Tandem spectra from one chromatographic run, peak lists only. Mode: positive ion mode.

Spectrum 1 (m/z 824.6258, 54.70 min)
184.083,269
185.110,67
270.145,59
486.456,67
625.681,823
639.751,738
683.662,110
723.630,225
726.629,57
736.961,59
741.496,149
742.730,322
764.972,90
765.757,280
766.771,999
788.771,57
806.715,86
807.629,101

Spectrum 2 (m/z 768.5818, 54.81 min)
184.044,999
185.033,200
186.046,47
480.467,13
481.472,18
526.471,40
527.446,71
528.421,35
585.628,32
627.669,47
670.686,12
708.643,16
709.624,167

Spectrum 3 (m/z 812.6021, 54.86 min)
184.000,999
185.000,188
186.066,47
207.908,98
393.218,14
505.445,11
529.439,19
530.485,10
547.275,11
605.679,101
613.729,15
627.646,662
689.638,34
714.659,60
725.666,89
753.576,143
794.814,13
812.601,12

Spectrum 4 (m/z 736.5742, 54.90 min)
125.000,28
184.073,999
185.077,249
186.077,100

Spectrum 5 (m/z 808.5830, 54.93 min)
183.971,999
185.039,20
496.480,19
524.458,14
583.578,24
623.556,13
624.554,99
625.570,34
628.650,79
646.674,39
652.670,10
653.611,18
747.691,49
748.544,529
749.557,186
750.601,18
790.720,16

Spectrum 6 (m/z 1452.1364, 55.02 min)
691.795,10
692.722,47
716.764,40
717.835,54
718.708,999
732.729,102
734.685,696
735.718,60
748.738,131
760.688,44
803.833,10
901.782,27
917.758,84
1393.199,55

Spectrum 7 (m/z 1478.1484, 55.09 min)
716.661,34
717.741,61
718.644,999
732.660,104
734.633,144
735.614,39
742.588,34
743.619,45
744.675,188
748.604,30
758.691,23
760.658,703
761.691,54
774.650,136
901.627,42
917.741,18
943.685,84
1419.106,64

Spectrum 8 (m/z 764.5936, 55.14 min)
125.000,27
146.982,15
184.073,999
185.077,426
186.078,429
187.081,85
188.082,11
705.483,12

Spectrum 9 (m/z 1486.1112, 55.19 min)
599.852,47
667.910,37
691.608,84
718.672,659
721.150,44
726.774,59
742.672,772
744.699,441
756.765,154
758.648,135
768.769,999
769.715,126
782.713,204
794.526,24
853.973,70
901.804,133
951.746,43
1427.227,127

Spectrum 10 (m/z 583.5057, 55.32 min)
175.073,37
197.090,36
201.072,56
203.140,88
259.248,40
261.263,62
267.222,64
269.137,180
271.269,48
277.198,68
279.253,999
285.215,156
287.245,70
425.493,64
491.484,167
509.532,94
547.576,60
565.519,324

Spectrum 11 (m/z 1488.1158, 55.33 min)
669.855,36
719.619,138
720.922,98
727.757,60
728.765,70
730.671,183
742.666,75
743.935,135
744.560,999
745.200,52
758.810,39
760.749,211
769.800,59
782.633,121
785.680,52
795.783,81
953.697,82
1204.835,84

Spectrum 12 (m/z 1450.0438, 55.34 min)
361.314,80
362.371,60
364.273,356
365.256,205
583.603,140
584.626,95
585.650,66
690.626,126
706.761,59
707.701,36
724.562,752
725.595,999
726.664,333
744.742,44
760.622,84
946.915,128
948.067,162
948.946,109

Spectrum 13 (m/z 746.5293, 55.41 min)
163.897,13
183.993,414
184.962,64
186.036,11
386.246,65
463.297,21
481.364,30
605.537,179
623.516,73
703.504,999

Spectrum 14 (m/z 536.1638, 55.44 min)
147.066,161
149.045,427
167.055,49
207.032,13
221.084,136
223.064,99
225.043,26
239.095,37
281.051,999
297.083,17
299.062,622
326.966,123
341.018,161
344.977,144
355.070,26
359.029,101
415.037,486
503.107,30

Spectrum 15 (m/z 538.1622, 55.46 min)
147.065,295
149.045,789
150.044,104
151.041,238
221.084,177
223.066,130
281.051,899
282.052,426
283.048,999
299.062,601
300.062,286
301.059,690
328.963,221
343.015,218
346.974,246
361.026,152
416.037,112
417.035,734

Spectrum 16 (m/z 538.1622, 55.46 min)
281.099,92
282.101,46
283.082,115
299.074,24
300.084,13
301.075,25
505.195,442
521.181,999

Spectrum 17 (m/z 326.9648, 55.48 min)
83.101,16
121.089,33
123.144,26
131.023,63
133.127,38
174.984,326
191.952,16
221.196,30
233.220,146
249.256,29
251.112,999
267.042,126
279.289,17
283.227,65
284.252,30
299.340,22
308.728,167
317.801,104

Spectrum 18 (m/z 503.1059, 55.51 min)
147.066,348
149.045,999
167.055,113
221.084,286
225.043,18
239.095,82
281.051,991
283.029,12
299.062,640
324.987,22
326.966,309
341.017,236
344.976,368
359.028,153
399.006,16
415.037,536

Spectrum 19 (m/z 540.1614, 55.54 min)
147.065,190
149.045,492
149.062,129
151.042,371
281.051,302
282.051,272
283.048,999
284.049,327
285.045,359
299.061,162
300.062,143
301.059,612
302.059,210
303.056,261
343.015,132
417.034,243
418.035,221
419.032,648

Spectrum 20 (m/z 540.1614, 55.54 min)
281.092,22
282.098,28
283.083,104
284.105,39
285.084,53
301.067,27
302.095,12
303.071,17
506.310,30
507.209,394
521.764,28
523.185,999

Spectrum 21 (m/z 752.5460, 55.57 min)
91.054,63
267.287,87
270.183,54
361.272,155
362.277,182
363.279,172
364.259,86
365.265,87
366.267,82
387.290,494
388.293,999
389.296,756
391.279,54
437.714,69
474.076,56
565.366,70
669.075,54
693.487,86

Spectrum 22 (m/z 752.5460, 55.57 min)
266.306,50
267.322,38
361.267,81
362.291,153
363.280,74
364.277,771
365.261,999
366.262,500
387.298,268
388.314,520
389.304,359
390.285,354
391.270,491
392.269,290
611.571,42
693.541,69
733.591,80
734.566,590

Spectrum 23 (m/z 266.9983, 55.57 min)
224.979,999

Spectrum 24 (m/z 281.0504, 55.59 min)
122.076,40
123.079,91
133.029,62
135.148,20
137.100,24
150.063,22
152.976,53
165.196,31
170.156,17
217.190,40
239.184,27
245.275,530
246.245,265
263.325,999
264.268,591
265.080,36
267.051,125
268.195,25

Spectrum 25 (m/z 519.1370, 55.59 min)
147.066,192
149.045,627
160.173,38
167.055,38
221.084,148
223.064,66
225.043,39
238.144,30
281.051,999
299.061,699
326.966,251
341.018,104
344.977,273
346.035,29
359.026,70
415.036,231
457.349,28
464.151,29

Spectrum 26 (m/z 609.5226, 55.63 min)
171.108,44
173.125,37
175.195,44
199.155,48
213.155,51
261.241,53
269.200,106
277.285,68
279.272,999
285.312,53
305.369,192
311.354,75
313.334,47
355.150,73
517.664,62
535.669,53
573.708,45
591.603,385

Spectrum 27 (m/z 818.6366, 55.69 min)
184.008,999
552.367,82
605.765,31
607.682,29
619.695,23
631.661,18
632.727,29
633.664,186
635.785,24
676.574,21
677.728,125
720.573,32
758.909,59
759.628,351
760.692,939
761.312,18
800.736,42
801.747,25

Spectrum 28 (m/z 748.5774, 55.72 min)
183.999,999
184.957,30
266.261,19
364.284,510
385.299,221
390.261,15
496.371,13
606.538,13
607.583,43
624.638,10
625.654,16
704.597,94
705.565,152
730.585,88

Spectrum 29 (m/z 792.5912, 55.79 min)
184.045,999
185.138,17
504.479,32
524.431,21
526.502,20
552.485,54
587.750,12
605.696,74
606.722,151
607.697,459
609.705,29
650.694,21
651.668,452
664.255,26
731.645,20
732.679,236
733.674,723
734.688,20

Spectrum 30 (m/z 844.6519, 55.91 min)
98.000,51
107.967,59
138.855,49
146.982,109
184.073,999
237.800,52
430.027,52
482.073,58
519.363,57
534.231,59
583.839,50
661.549,89
785.537,194
810.547,60

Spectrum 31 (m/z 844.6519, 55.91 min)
184.066,64
392.206,11
560.280,11
645.731,15
658.799,11
659.853,115
661.678,40
703.624,34
714.871,13
784.602,91
785.587,820
786.757,999
808.667,14
813.255,17
825.942,14
826.781,73
827.924,10

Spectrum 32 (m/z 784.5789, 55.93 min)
183.982,85
578.582,12
599.614,31
600.566,169
601.553,66
723.834,155
724.577,999
725.501,374

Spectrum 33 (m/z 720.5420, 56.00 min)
184.073,999
185.077,149
186.078,59
577.517,15
578.526,33
579.526,224

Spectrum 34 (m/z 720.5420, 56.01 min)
183.982,169
184.977,29
577.642,98
578.635,265
579.576,999

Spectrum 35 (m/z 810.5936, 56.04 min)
125.000,14
146.982,422
147.985,27
184.074,999
185.077,11
467.254,14
468.257,17
603.536,27
604.539,187
605.542,62
625.517,88
626.521,521
627.524,180
749.506,25
750.514,327
751.517,134
810.592,118

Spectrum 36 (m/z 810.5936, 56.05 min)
184.022,68
625.688,29
626.649,179
627.636,55
749.898,131
750.671,999
751.553,279

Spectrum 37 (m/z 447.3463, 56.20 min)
85.031,237
99.027,190
141.050,810
148.947,73
289.091,999
307.154,359
429.464,43
431.195,35

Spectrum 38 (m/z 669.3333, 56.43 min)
151.121,12
179.119,10
181.128,17
277.302,113
295.265,999
312.328,11
339.998,346
650.907,58
652.213,946
652.889,10

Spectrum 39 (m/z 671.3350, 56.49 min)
125.003,11
137.017,19
193.128,11
266.314,56
277.178,68
278.300,29
279.343,27
295.254,584
296.275,284
297.275,272
340.018,115
341.035,124
341.988,202
650.883,11
651.958,12
653.382,277
654.312,999

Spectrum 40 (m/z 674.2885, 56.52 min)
280.350,21
311.376,372
362.408,90
364.326,999
392.402,58
440.692,62
467.676,25
581.772,25
598.524,29
599.515,28
601.424,39
614.609,26
631.862,25
639.882,53
644.775,23
655.716,246
656.714,528
657.680,69

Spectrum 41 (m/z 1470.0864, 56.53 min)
363.345,97
585.688,44
603.653,999
706.701,35
708.764,138
715.996,40
718.870,36
726.821,260
732.755,113
734.750,163
737.930,53
744.586,498
748.603,56
967.066,178
1409.124,88
1411.188,129
1429.390,50
1451.811,82

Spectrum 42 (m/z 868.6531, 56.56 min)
283.160,26
328.235,29
343.012,38
464.207,33
587.636,30
627.170,26
669.625,51
681.737,31
683.731,751
685.547,53
744.779,25
783.849,37
808.543,90
809.643,300
810.638,999
811.663,40
850.701,164
851.717,77

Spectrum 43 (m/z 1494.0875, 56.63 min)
707.725,67
732.774,62
733.689,267
734.671,999
735.721,646
748.667,163
749.793,69
760.678,963
761.679,442
762.770,69
768.823,60
769.641,67
774.544,185
775.757,147
787.820,69
917.896,65
944.824,89
1436.306,98

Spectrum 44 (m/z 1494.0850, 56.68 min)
706.775,55
707.706,69
719.808,70
732.816,458
733.688,488
734.806,999
746.759,63
748.824,149
760.750,962
761.762,316
762.757,152
774.787,172
775.764,106
786.638,66
787.879,87
917.800,58
943.880,124
1434.983,103

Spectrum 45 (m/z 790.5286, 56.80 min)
120.966,124
145.998,20
164.008,385
184.074,585
185.077,165
186.078,128
187.081,20
341.306,50
443.254,23
461.266,12
463.223,35
605.551,80
627.535,202
649.517,999
667.528,35
731.500,19
747.494,346
790.534,148

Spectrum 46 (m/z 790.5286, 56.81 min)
184.046,152
185.044,51
186.061,37
506.462,11
591.683,14
605.704,505
627.671,11
649.658,999
667.674,63
731.657,47
747.620,983
748.456,13

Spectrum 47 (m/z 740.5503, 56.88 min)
95.085,31
119.085,31
121.101,38
146.982,469
203.180,42
204.183,35
279.268,159
281.303,28
361.274,170
362.277,314
363.280,206
378.277,69
379.280,101
380.283,53
535.508,206
557.490,116
681.482,999
740.556,260

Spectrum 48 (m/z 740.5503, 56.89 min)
361.281,45
362.302,88
363.292,49
378.311,218
379.299,307
380.297,149
535.617,19
557.548,15
599.604,54
681.537,999
697.495,14
721.661,25
722.617,72

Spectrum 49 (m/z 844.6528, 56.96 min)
95.085,46
97.101,39
109.100,40
111.006,36
146.982,76
150.806,38
184.073,999
189.839,38
265.251,64
309.007,46
310.004,134
613.971,37
659.597,428
661.544,41
680.780,43
710.554,37
730.854,46
785.537,80

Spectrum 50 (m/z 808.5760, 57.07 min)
125.000,19
146.982,286
184.073,999
185.077,11
603.535,146
604.538,14
625.516,443
626.521,41
749.509,228
750.515,25
808.585,116

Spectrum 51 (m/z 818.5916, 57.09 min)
183.984,840
508.393,26
550.352,135
613.706,12
619.659,17
633.645,747
634.591,10
635.617,42
676.619,70
677.620,99
757.779,25
758.612,182
759.597,999
760.568,24
774.594,78
775.576,78

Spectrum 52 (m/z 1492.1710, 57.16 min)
718.631,859
732.648,120
744.760,66
745.679,80
746.688,83
747.655,33
748.687,49
758.704,10
759.781,13
760.742,19
774.655,999
788.668,134
901.678,49
929.814,11
957.704,80
1433.220,58

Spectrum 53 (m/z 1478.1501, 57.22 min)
718.579,929
719.405,42
720.712,58
732.729,153
733.668,53
734.625,158
744.619,154
745.697,41
746.720,23
748.768,29
758.726,118
759.791,52
760.632,999
774.681,172
884.702,17
901.660,38
943.718,104
1419.215,55

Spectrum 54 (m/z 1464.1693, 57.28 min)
718.739,210
719.785,261
720.731,999
732.747,23
733.737,36
734.758,126
744.719,802
745.741,286
746.732,105
758.732,132
759.741,36
901.667,15
902.790,18
903.785,46
927.786,82
928.803,20
1404.148,14
1405.260,69

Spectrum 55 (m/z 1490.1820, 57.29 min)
504.503,17
505.465,11
744.698,895
745.703,999
746.683,183
758.703,153
759.786,137
760.706,33
770.720,13
830.762,12
869.817,12
927.748,56
928.762,72
929.845,16
1430.176,39
1431.283,25

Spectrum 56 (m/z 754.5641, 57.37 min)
266.325,40
267.253,33
363.423,18
364.314,756
365.275,999
366.260,444
389.320,257
390.322,483
391.330,345
392.268,21
416.341,10
571.615,11
613.614,204
695.557,123
711.529,228
735.634,115
736.661,367

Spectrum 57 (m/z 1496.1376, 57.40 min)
720.694,460
721.661,999
722.718,793
723.653,314
734.756,143
735.636,106
736.916,102
774.854,214
775.724,519
776.742,866
777.616,335
788.757,122
789.703,200
790.747,144
959.796,247
1124.694,161
1125.477,137
1438.275,153

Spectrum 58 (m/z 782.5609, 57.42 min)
184.005,160
341.329,18
577.660,11
599.616,183
627.635,966
628.382,28
641.652,244
722.785,56
723.615,999
724.636,12

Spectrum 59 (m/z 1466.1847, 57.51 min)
718.668,41
719.826,78
720.668,999
721.671,366
722.645,113
734.680,147
735.682,40
744.665,174
745.689,254
746.671,889
747.670,95
758.674,35
759.691,51
760.697,131
903.627,79
928.786,38
929.742,83
1407.185,77

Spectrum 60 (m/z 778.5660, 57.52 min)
184.045,89
185.039,45
186.022,34
295.345,31
385.310,237
386.322,362
387.328,226
389.369,281
390.331,656
392.323,757
393.331,999
394.325,449
490.340,17
637.618,47
734.708,46
735.562,15
759.661,179
760.658,467

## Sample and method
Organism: Homo sapiens
Mass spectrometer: LTQ Orbitrap Velos
Material: Calu-3 2B4 cells
Treatment: MERS-CoV expressing RFP infection
Time: 12 hours
Method: lipidomics, positive mode
Dataset: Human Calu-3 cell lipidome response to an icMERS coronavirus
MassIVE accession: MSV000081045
